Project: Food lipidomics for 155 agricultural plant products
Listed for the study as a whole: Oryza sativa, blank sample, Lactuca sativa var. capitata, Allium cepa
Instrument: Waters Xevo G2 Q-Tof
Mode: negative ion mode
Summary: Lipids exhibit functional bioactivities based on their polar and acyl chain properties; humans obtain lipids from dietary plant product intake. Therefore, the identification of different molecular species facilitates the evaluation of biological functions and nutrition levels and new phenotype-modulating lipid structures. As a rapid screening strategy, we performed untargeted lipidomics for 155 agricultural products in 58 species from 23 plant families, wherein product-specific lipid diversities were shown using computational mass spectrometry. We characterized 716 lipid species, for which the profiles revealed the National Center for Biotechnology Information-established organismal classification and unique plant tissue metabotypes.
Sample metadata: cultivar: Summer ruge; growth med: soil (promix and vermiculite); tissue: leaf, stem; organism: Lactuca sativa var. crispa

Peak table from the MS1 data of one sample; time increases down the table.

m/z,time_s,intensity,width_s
322.713,94,2.8e2,4
199.806,95,1.8e2,4
221.844,95,2.3e2,7
277.218,96,7.0e2,3
477.275,96,2.8e2,3
573.333,96,1.9e2,3
613.233,97,4.1e2,3
564.335,97,3.3e2,7
210.946,97,3.8e2,2
195.815,98,4.0e2,2
550.292,98,3.9e2,1
341.051,98,2.2e2,1
210.949,98,4.9e2,4
214.877,98,2.4e2,1
132.869,98,2.4e2,3
107.027,99,1.6e2,1
182.924,99,1.5e2,2
141.868,99,4.2e2,7
164.837,99,3.8e2,1
144.880,99,3.9e2,2
106.041,99,1.7e2,3
134.865,99,3.8e2,1
219.846,99,3.5e2,7
142.881,99,3.3e2,2
187.865,100,4.3e2,1
169.881,100,2.0e2,2
142.885,100,1.7e2,9
197.806,100,3.5e2,2
199.805,100,2.2e2,1
182.836,100,1.5e2,2
666.059,100,2.5e2,2
221.846,100,2.2e2,2
339.202,101,3.2e2,2
189.862,101,1.8e2,2
189.857,101,5.8e2,2
195.810,101,2.7e2,1
143.865,101,2.5e2,4
564.331,101,6.4e2,5
180.926,101,3.0e2,2
160.842,101,5.7e2,7
144.885,102,2.4e2,5
199.808,102,2.0e2,6
253.000,102,2.2e2,4
693.439,102,1.9e2,3
195.807,102,3.2e2,3
125.040,102,1.7e2,8
162.840,102,5.4e2,18
189.858,102,3.3e2,4
132.870,104,3.2e2,5
255.820,104,1.7e2,9
635.289,105,6.3e2,5
997.396,105,4.5e2,3
494.046,105,3.9e2,6
426.083,105,2.4e2,6
408.254,106,6.4e2,4
435.043,106,4.6e2,5
417.125,106,2.7e2,6
257.820,106,1.6e2,9
935.530,107,6.6e2,4
367.231,107,3.7e2,7
134.865,107,2.7e2,10
219.848,108,4.8e2,11
195.813,108,3.1e2,4
221.843,108,2.9e2,9
160.846,109,6.6e2,7
700.383,111,1.7e2,2
324.719,111,1.7e2,2
693.450,111,2.3e2,11
671.467,111,2.7e2,10
134.035,112,2.2e2,4
320.721,112,3.6e2,3
109.041,112,7.0e2,2
187.861,112,6.5e2,8
515.330,112,1.5e2,5
561.329,112,5.0e2,3
695.469,112,3.5e2,2
132.871,112,2.8e2,1
182.920,112,2.4e2,4
199.807,112,1.7e2,3
162.838,113,4.7e2,9
195.817,113,2.7e2,1
206.977,113,2.5e2,1
164.839,113,3.6e2,1
699.393,114,1.6e2,2
144.883,114,2.7e2,2
671.461,114,2.7e2,2
143.866,114,2.7e2,1
197.809,115,4.2e2,9
693.435,115,1.9e2,3
669.444,115,3.1e2,2
541.336,115,1.8e2,3
164.835,115,1.7e2,2
221.843,115,3.0e2,1
210.953,116,5.6e2,3
322.718,116,2.2e2,2
671.476,116,2.3e2,2
144.879,117,2.6e2,2
199.809,117,2.0e2,3
453.283,117,2.5e2,5
189.857,117,2.5e2,2
696.474,117,1.8e2,3
195.814,117,2.9e2,1
693.453,117,2.6e2,3
540.324,118,3.8e2,2
672.469,118,2.0e2,2
107.026,118,1.5e2,2
143.865,118,2.0e2,8
141.869,119,4.4e2,6
320.717,119,3.3e2,2
629.375,119,2.3e2,3
180.928,119,2.4e2,2
148.052,119,1.7e2,2
199.806,119,1.9e2,1
162.840,120,6.6e2,6
695.463,120,3.1e2,2
164.837,120,2.6e2,5
210.953,120,3.0e2,2
671.468,120,2.8e2,3
714.413,120,2.4e2,3
324.712,120,1.8e2,3
160.843,121,6.8e2,12
353.189,121,3.3e2,2
137.010,121,2.0e2,3
448.047,122,5.1e2,5
162.843,122,4.5e2,4
142.882,122,2.3e2,5
506.070,122,4.5e2,3
661.319,122,3.9e2,2
508.062,123,2.4e2,5
182.922,123,1.8e2,6
431.138,124,2.8e2,2
932.492,124,1.8e2,3
123.056,124,1.7e2,3
907.463,124,1.7e2,3
182.926,125,2.3e2,2
221.839,125,3.2e2,5
695.460,125,2.5e2,3
870.493,125,2.0e2,5
189.856,126,3.1e2,3
125.035,126,1.8e2,2
219.846,126,4.5e2,16
132.870,126,2.7e2,1
739.435,126,2.0e2,1
905.473,126,1.6e2,3
210.949,126,4.1e2,1
197.808,126,4.1e2,4
657.385,126,3.5e2,3
137.008,126,3.1e2,2
674.392,127,4.6e2,2
144.878,127,2.4e2,3
671.463,127,6.2e2,2
658.408,127,1.8e2,2
869.512,127,2.2e2,3
195.810,127,5.0e2,8
693.458,127,2.3e2,2
143.867,127,2.0e2,2
199.805,128,4.5e2,1
790.419,128,2.6e2,2
627.355,128,2.4e2,2
612.383,129,4.2e2,3
669.440,129,2.6e2,2
671.458,129,2.7e2,3
869.477,129,2.9e2,3
137.011,129,1.9e2,3
695.467,130,2.7e2,2
600.335,130,6.4e2,3
551.349,130,1.6e2,3
550.356,131,4.9e2,2
612.375,131,6.0e2,1
130.041,131,2.7e2,1
134.866,131,1.6e2,6
627.365,132,3.5e2,5
751.426,132,2.0e2,3
675.387,132,1.7e2,2
401.089,132,5.1e2,3
132.872,132,1.8e2,2
329.047,132,1.6e2,2
180.926,133,2.0e2,2
187.859,133,3.8e2,2
182.922,133,2.0e2,2
693.432,133,4.0e2,2
749.483,133,2.4e2,2
221.842,134,3.6e2,2
671.467,134,3.4e2,2
322.715,134,2.4e2,3
210.952,134,2.0e2,2
132.865,134,1.5e2,1
695.469,134,3.7e2,3
494.304,134,3.2e2,1
199.802,134,2.7e2,1
671.452,134,2.3e2,1
748.470,134,6.6e2,4
197.809,134,6.0e2,5
749.489,135,5.6e2,2
180.921,135,2.6e2,4
224.899,135,1.6e2,2
741.435,135,6.6e2,5
693.447,136,3.8e2,2
219.845,136,3.3e2,5
669.453,136,2.0e2,3
